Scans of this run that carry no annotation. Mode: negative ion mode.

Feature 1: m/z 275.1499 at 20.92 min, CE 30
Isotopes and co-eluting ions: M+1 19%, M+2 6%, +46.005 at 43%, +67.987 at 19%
# STRONG (20-100%)
67.9309	104.8820	105.0285

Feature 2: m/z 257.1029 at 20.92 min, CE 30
# STRONG (20-100%)
87.0087

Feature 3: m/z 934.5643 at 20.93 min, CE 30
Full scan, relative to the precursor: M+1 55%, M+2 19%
# STRONG (20-100%)
318.1941	447.6893	762.3682	861.8434

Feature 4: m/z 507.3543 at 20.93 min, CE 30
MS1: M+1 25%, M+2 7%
# STRONG (20-100%)
59.0138	59.6256	81.4766	109.2092	127.1928	348.0974	496.8144

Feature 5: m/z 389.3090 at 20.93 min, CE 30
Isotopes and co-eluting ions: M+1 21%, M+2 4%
# STRONG (20-100%)
59.0138

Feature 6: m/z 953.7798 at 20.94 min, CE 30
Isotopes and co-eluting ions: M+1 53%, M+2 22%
# STRONG (20-100%)
105.7195	106.0427	130.6541	184.3146	197.4782	234.9775	241.4265	428.5737	717.5396

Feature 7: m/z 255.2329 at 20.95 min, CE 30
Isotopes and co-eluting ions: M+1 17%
# STRONG (20-100%)
255.2328
# WEAK (0-20%)
173.0444

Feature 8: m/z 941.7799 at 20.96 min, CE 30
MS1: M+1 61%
# STRONG (20-100%)
103.8128	110.2805	121.0705	620.7366

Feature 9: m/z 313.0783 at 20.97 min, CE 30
# STRONG (20-100%)
91.0218
# WEAK (0-20%)
59.0139	116.1476

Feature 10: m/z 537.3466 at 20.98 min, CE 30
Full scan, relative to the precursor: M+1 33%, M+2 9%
# STRONG (20-100%)
59.0138	140.9796	255.8454	259.9470	426.9969

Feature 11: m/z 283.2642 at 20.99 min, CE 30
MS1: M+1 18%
# STRONG (20-100%)
283.2642
# WEAK (0-20%)
283.1983	283.3297	283.3464

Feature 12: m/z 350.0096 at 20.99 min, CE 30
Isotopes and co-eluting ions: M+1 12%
# STRONG (20-100%)
54.0853	59.0139	121.0296	240.0723

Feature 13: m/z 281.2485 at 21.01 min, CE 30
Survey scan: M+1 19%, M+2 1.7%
# STRONG (20-100%)
281.2486
# WEAK (0-20%)
281.3306

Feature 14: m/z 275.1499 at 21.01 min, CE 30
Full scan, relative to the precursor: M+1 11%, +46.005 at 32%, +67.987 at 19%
# STRONG (20-100%)
51.0682	51.0765	59.0139	69.0952	86.0406	208.9688	275.1529

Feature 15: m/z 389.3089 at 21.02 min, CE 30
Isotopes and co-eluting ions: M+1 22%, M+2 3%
# STRONG (20-100%)
59.0138

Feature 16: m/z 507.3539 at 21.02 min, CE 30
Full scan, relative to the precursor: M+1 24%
# STRONG (20-100%)
59.0139	78.8801	104.0699	187.8476	190.8123	264.9379	474.0690

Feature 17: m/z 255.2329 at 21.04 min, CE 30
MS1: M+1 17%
# STRONG (20-100%)
255.2328
# WEAK (0-20%)
173.0454

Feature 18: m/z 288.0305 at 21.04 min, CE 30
# STRONG (20-100%)
59.0138
# WEAK (0-20%)
185.9630	203.9731	227.9732	228.9805

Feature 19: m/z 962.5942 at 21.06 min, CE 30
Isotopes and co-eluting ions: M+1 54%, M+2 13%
# STRONG (20-100%)
101.3546	469.9057	835.8148

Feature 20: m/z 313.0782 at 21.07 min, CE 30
# STRONG (20-100%)
59.0138	91.0219
# WEAK (0-20%)
53.9850	64.6492

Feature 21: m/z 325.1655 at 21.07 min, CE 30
# STRONG (20-100%)
51.1787	52.2860	56.6862	126.6715	132.4841	190.5225	325.1675

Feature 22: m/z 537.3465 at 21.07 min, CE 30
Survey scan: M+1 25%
# STRONG (20-100%)
59.0139	86.4915	261.6892	477.3259	500.8784

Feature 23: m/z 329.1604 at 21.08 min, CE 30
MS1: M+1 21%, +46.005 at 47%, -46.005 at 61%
# STRONG (20-100%)
54.7376	55.1558	59.0139	59.1879	97.8800	99.1691	121.3314	329.1626

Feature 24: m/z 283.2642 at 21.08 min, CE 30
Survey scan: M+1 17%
# STRONG (20-100%)
283.2643
# WEAK (0-20%)
283.1979	283.3296	283.3462

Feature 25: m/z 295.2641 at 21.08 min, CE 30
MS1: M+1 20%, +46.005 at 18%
# STRONG (20-100%)
227.2574	295.2664
# WEAK (0-20%)
65.0785	290.1754

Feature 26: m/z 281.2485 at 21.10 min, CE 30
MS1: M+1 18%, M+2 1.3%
# STRONG (20-100%)
281.2486
# WEAK (0-20%)
281.1416	281.3297

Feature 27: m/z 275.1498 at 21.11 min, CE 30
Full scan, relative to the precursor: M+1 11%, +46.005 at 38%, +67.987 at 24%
# STRONG (20-100%)
59.0139	111.7895	124.9576	275.1530

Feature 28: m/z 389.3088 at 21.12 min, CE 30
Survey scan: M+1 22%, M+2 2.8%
# STRONG (20-100%)
59.0138

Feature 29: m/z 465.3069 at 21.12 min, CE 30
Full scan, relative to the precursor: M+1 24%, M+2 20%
# STRONG (20-100%)
59.0138	405.2875
# WEAK (0-20%)
219.1108	406.1050	458.5448

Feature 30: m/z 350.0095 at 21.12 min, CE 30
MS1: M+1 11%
# STRONG (20-100%)
59.0139	82.3425	84.6606	121.0298	233.6962	295.0601

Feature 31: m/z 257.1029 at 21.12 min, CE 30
# STRONG (20-100%)
256.2358	257.2405
# WEAK (0-20%)
257.1379	257.2091

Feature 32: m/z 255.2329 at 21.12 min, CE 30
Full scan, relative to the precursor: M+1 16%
# STRONG (20-100%)
255.2328
# WEAK (0-20%)
255.1616	255.1995	255.2875	255.3029

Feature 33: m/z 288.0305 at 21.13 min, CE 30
# STRONG (20-100%)
59.0138
# WEAK (0-20%)
185.9625	203.9731	227.9732	228.9805

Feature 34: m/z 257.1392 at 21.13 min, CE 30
# STRONG (20-100%)
155.9021	257.1422

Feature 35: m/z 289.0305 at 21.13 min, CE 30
# STRONG (20-100%)
59.0138
# WEAK (0-20%)
60.0172	186.9632	204.9740	225.9143	228.9747

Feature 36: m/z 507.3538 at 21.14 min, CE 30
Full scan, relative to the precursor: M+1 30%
# STRONG (20-100%)
59.0140	61.6665	90.1598	186.4495	286.6615

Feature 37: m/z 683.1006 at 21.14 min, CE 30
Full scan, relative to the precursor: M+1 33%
# STRONG (20-100%)
85.4024	96.8645	441.4801

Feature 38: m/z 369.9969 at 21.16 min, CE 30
# STRONG (20-100%)
55.4514	55.5424	59.0139	65.6809	66.7187	82.2169	102.1782	139.6645	200.1437

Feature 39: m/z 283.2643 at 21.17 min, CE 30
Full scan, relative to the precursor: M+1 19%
# STRONG (20-100%)
283.2643
# WEAK (0-20%)
283.1978	283.3468

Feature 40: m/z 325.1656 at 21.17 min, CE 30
# STRONG (20-100%)
84.3609	115.7627	176.7191	251.5657	325.1664

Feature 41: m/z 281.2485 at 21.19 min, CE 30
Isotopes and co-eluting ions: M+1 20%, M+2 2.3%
# STRONG (20-100%)
281.2486
# WEAK (0-20%)
281.1694	281.1831	281.3118	281.3300

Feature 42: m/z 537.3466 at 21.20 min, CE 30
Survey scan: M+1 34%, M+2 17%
# STRONG (20-100%)
59.0137	72.9876	250.0929	463.4946	477.3305

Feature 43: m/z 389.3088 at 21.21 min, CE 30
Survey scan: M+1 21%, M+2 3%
# STRONG (20-100%)
59.0138

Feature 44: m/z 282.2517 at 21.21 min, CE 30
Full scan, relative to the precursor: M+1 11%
# STRONG (20-100%)
282.2523
# WEAK (0-20%)
75.0316	143.8130	218.9272

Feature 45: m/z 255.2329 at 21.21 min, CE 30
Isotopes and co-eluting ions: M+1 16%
# STRONG (20-100%)
255.2328
# WEAK (0-20%)
255.1616	255.2001	255.3036

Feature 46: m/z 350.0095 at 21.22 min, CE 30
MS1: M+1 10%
# STRONG (20-100%)
59.0138	74.1934	93.0361	121.0297	256.5838

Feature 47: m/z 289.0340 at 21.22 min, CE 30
# STRONG (20-100%)
59.0138
# WEAK (0-20%)
60.0173	103.8713	113.0611	186.9637	203.9750	204.9738	228.9743

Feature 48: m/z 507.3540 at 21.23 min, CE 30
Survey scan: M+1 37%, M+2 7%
# STRONG (20-100%)
59.0139	222.9954	248.9328	445.2902	498.4118

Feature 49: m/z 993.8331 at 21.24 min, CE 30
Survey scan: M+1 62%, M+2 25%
# STRONG (20-100%)
216.7548	286.0529	315.2438	601.1140	762.7390	792.9886

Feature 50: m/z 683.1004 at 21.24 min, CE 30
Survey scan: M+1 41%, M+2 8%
# STRONG (20-100%)
78.6241	88.9551	125.9463	178.6761	252.4920	617.3912

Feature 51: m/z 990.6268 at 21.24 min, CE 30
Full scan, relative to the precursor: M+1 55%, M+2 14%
# STRONG (20-100%)
280.8966	361.3161	469.4460	666.9852

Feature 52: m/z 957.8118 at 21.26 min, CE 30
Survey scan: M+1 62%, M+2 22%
# STRONG (20-100%)
236.4651	308.9337	377.0765	427.6443	550.2466

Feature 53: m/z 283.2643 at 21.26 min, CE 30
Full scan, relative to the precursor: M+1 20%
# STRONG (20-100%)
283.2643
# WEAK (0-20%)
283.1989	283.3467

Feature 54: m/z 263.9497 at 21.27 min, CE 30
# STRONG (20-100%)
58.1473	62.8904	102.7555	116.3026	260.3149

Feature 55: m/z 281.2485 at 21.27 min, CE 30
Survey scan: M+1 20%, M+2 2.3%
# STRONG (20-100%)
281.2487
# WEAK (0-20%)
281.3120	281.3305

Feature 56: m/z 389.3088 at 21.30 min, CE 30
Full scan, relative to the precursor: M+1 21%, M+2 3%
# STRONG (20-100%)
59.0138

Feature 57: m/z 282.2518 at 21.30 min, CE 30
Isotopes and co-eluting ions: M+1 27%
# STRONG (20-100%)
282.2527
# WEAK (0-20%)
52.4123	58.7330	138.4211	172.9836	175.8873	187.7005

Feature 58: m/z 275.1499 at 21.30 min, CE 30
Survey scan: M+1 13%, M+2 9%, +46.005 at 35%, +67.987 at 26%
# STRONG (20-100%)
59.0139	176.1927	193.8159

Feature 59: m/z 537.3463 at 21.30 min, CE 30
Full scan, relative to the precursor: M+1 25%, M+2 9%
# STRONG (20-100%)
59.0137	191.2155	373.1786	450.2933	477.3238

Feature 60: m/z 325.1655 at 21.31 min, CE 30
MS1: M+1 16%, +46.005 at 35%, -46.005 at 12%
# STRONG (20-100%)
59.0139	217.0635	325.1682

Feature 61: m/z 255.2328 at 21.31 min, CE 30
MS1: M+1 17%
# STRONG (20-100%)
255.2328
# WEAK (0-20%)
173.0455

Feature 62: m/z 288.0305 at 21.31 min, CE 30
# STRONG (20-100%)
59.0138
# WEAK (0-20%)
185.9626	203.9730	227.9732	228.9807

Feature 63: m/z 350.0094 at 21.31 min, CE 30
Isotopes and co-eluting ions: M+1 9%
# STRONG (20-100%)
121.0293
# WEAK (0-20%)
59.0139	196.1388	219.9375

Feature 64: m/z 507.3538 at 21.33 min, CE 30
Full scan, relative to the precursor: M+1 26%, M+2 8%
# STRONG (20-100%)
59.0139	85.2447	86.4307	134.6463

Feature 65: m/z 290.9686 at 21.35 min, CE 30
# STRONG (20-100%)
59.0140	61.9882
# WEAK (0-20%)
53.2851	57.8405	262.2921	271.5249

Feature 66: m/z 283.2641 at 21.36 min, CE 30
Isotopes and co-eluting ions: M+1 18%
# STRONG (20-100%)
283.2643
# WEAK (0-20%)
283.1988	283.3468

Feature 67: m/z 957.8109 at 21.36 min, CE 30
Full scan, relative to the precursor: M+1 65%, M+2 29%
# STRONG (20-100%)
100.8167	106.2301	158.6366	255.3602	259.1831	309.1545	482.4454

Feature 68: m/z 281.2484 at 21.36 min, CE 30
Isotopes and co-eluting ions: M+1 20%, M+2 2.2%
# STRONG (20-100%)
281.2486
# WEAK (0-20%)
281.1691	281.1839	281.3120	281.3301

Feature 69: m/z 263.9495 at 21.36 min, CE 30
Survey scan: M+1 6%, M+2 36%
# STRONG (20-100%)
59.0141	79.0710	84.0614	107.9504	206.8874

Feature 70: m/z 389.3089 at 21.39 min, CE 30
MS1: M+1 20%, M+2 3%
# STRONG (20-100%)
59.0138

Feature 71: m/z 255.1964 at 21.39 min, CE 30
# STRONG (20-100%)
255.2327
# WEAK (0-20%)
255.1237	255.2011

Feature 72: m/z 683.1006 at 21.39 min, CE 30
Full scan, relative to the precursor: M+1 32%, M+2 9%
# STRONG (20-100%)
73.6010	97.4801	101.0162	118.0618	130.3839	135.5150	180.6012	258.4968

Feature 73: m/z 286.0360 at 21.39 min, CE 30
# STRONG (20-100%)
59.0137
# WEAK (0-20%)
86.9884	183.9692	201.9790	225.9788	261.9905

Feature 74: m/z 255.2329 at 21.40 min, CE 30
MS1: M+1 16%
# STRONG (20-100%)
255.2328
# WEAK (0-20%)
255.1617	255.2013	255.2871	255.3034

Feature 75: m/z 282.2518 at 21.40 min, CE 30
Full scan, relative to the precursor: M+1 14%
# STRONG (20-100%)
282.2520
# WEAK (0-20%)
57.3458	57.3911	65.8498	74.9252	80.9967	90.5149	99.2253	103.6317	257.6862

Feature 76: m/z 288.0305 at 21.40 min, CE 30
# STRONG (20-100%)
59.0139
# WEAK (0-20%)
185.9625	203.9731	227.9731	228.9806

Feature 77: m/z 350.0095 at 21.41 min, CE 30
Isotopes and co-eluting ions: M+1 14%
# STRONG (20-100%)
59.0139	121.0293
# WEAK (0-20%)
59.6138	137.6585	152.0733

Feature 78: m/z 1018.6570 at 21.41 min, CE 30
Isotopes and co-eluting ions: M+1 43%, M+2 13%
# STRONG (20-100%)
145.8913	253.2697	413.9438	528.4766	656.8630	805.4435	858.9261	865.1378	933.5557	981.7284

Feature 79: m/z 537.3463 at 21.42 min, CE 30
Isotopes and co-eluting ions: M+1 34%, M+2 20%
# STRONG (20-100%)
59.0139	79.0317	81.9396	137.0389	161.2100	401.2258	472.5729	477.3231	523.6268

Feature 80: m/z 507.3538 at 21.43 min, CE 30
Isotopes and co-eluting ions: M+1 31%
# STRONG (20-100%)
59.0139	62.9463	63.3982	69.8571	82.4396	85.6561	94.4987

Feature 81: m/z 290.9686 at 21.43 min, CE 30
# STRONG (20-100%)
59.0139	61.9883
# WEAK (0-20%)
54.9732	55.9279	167.9549	191.0178

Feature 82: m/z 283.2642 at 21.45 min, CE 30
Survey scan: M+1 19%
# STRONG (20-100%)
283.2643
# WEAK (0-20%)
283.1843	283.1988	283.3470

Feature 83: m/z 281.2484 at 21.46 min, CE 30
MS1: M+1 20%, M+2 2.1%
# STRONG (20-100%)
281.2487
# WEAK (0-20%)
116.9727

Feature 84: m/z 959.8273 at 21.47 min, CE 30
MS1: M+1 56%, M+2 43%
# STRONG (20-100%)
154.1395	204.0256	544.8777	772.8273

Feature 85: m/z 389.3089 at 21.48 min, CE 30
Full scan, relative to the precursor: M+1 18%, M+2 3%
# STRONG (20-100%)
59.0138

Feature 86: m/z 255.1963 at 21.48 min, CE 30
# STRONG (20-100%)
255.2328
# WEAK (0-20%)
255.1617	255.2013	255.2866	255.3038

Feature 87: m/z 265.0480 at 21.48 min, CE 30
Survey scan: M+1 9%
# STRONG (20-100%)
121.0299
# WEAK (0-20%)
64.7252	180.9719	189.3500	235.2092

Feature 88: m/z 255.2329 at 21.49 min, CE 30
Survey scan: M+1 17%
# STRONG (20-100%)
255.2328
# WEAK (0-20%)
255.1619	255.2021	255.3039

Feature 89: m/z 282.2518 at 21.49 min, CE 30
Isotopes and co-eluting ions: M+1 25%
# STRONG (20-100%)
282.2523
# WEAK (0-20%)
192.1507	203.1050	232.0068

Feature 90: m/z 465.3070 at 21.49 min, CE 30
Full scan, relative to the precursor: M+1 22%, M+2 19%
# STRONG (20-100%)
59.0137	101.3726	214.6560	284.3937	405.2899
# WEAK (0-20%)
50.5737	52.3209	52.9158	66.2487	307.5996

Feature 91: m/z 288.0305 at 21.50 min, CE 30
# STRONG (20-100%)
59.0139
# WEAK (0-20%)
185.9625	203.9730	227.9732	228.9809

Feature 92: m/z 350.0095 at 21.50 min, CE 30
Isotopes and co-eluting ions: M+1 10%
# STRONG (20-100%)
59.0139	121.0294
# WEAK (0-20%)
171.3219	212.0593

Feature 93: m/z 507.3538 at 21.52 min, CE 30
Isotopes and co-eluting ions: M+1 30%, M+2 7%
# STRONG (20-100%)
59.0138	59.6158	99.5609	280.3901	315.5901	447.3369	451.0240

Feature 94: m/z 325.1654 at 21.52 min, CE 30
# STRONG (20-100%)
182.0188	198.2074	241.9268	274.7212	325.1679

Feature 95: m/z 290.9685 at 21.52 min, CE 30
# STRONG (20-100%)
61.9883
# WEAK (0-20%)
59.0137	203.0166	217.1071

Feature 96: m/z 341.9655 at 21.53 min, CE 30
# STRONG (20-100%)
112.9853
# WEAK (0-20%)
61.9885	68.0626	176.9275	193.7958	210.0340	281.0881

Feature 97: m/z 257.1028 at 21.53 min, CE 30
# STRONG (20-100%)
256.2368	257.2402
# WEAK (0-20%)
257.1056	257.1406	257.2114

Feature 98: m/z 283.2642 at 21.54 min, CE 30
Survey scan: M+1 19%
# STRONG (20-100%)
283.2643
# WEAK (0-20%)
283.3297	283.3466

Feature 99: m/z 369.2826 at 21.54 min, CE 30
# STRONG (20-100%)
59.0138	99.0089	369.2840
# WEAK (0-20%)
109.9181	290.9283

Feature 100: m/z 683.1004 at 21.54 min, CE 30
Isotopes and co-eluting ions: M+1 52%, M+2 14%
# STRONG (20-100%)
91.0972	103.3009	131.3491	235.0144	305.1820

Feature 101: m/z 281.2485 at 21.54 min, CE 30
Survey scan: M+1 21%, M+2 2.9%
# STRONG (20-100%)
281.2485
# WEAK (0-20%)
281.3306

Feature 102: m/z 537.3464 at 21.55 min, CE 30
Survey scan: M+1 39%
# STRONG (20-100%)
59.0139	88.9154	103.0776	151.0721	180.8834	223.2211	373.9507	477.3281

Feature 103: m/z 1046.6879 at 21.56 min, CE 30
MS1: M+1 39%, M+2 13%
# STRONG (20-100%)
113.1289	118.9364	247.9890	337.2703	607.8182

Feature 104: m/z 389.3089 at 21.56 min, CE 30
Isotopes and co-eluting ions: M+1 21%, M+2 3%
# STRONG (20-100%)
59.0138

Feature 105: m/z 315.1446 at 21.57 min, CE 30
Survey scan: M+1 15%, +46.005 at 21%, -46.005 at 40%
# STRONG (20-100%)
218.0945	255.2340	268.9754	279.1184	300.2700

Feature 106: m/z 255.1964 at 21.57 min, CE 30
# STRONG (20-100%)
255.2329
# WEAK (0-20%)
255.2023

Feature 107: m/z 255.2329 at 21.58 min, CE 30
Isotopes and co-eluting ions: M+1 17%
# STRONG (20-100%)
255.2329
# WEAK (0-20%)
255.1628	255.2034	255.2877	255.3030

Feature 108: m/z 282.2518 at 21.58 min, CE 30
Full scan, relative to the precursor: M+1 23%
# STRONG (20-100%)
282.2520
# WEAK (0-20%)
97.7681	101.4593	157.4172

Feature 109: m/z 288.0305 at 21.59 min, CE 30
# STRONG (20-100%)
59.0139
# WEAK (0-20%)
185.9628	203.9731	227.9732	228.9805

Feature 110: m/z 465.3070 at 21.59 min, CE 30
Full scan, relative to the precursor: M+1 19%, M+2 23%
# STRONG (20-100%)
59.0139	405.2881
# WEAK (0-20%)
259.2885	363.2052

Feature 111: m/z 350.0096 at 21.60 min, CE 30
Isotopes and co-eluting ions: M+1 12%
# STRONG (20-100%)
59.0139	121.0294
# WEAK (0-20%)
121.0187	149.9776	231.2086	291.9015

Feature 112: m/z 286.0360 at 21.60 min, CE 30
# STRONG (20-100%)
59.0138
# WEAK (0-20%)
183.9676	225.9807	226.9878	248.7547

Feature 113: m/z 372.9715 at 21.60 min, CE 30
# STRONG (20-100%)
59.0138	61.9882
# WEAK (0-20%)
56.0875	143.9913

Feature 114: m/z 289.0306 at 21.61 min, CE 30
# STRONG (20-100%)
59.0138
# WEAK (0-20%)
60.0172	121.0296	186.9634	203.9752	204.9755	227.9731	228.9752	229.9809	230.9885

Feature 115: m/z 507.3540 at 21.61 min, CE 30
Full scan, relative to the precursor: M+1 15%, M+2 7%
# STRONG (20-100%)
59.0139	60.7816	158.3922	190.7550	499.0567

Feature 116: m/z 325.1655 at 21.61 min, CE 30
# STRONG (20-100%)
57.7735	193.9199	262.1134	325.1684

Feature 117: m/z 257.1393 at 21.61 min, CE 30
# STRONG (20-100%)
203.9735	257.1390

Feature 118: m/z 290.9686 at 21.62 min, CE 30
# STRONG (20-100%)
61.9884
# WEAK (0-20%)
59.0138	127.0012	184.9547

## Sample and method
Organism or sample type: Caenorhabditis elegans
MS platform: Thermo Orbitrap ID-X Tribrid
Study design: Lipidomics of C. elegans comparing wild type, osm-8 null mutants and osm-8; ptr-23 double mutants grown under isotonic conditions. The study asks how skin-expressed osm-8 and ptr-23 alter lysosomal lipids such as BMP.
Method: negative mode lipidomics, C18
Medium: NGM plates with OP50, 51 mM NaCl
Material: whole worms (day 1 adults)
Time: day 1 adult
Genotype: wild type
Title: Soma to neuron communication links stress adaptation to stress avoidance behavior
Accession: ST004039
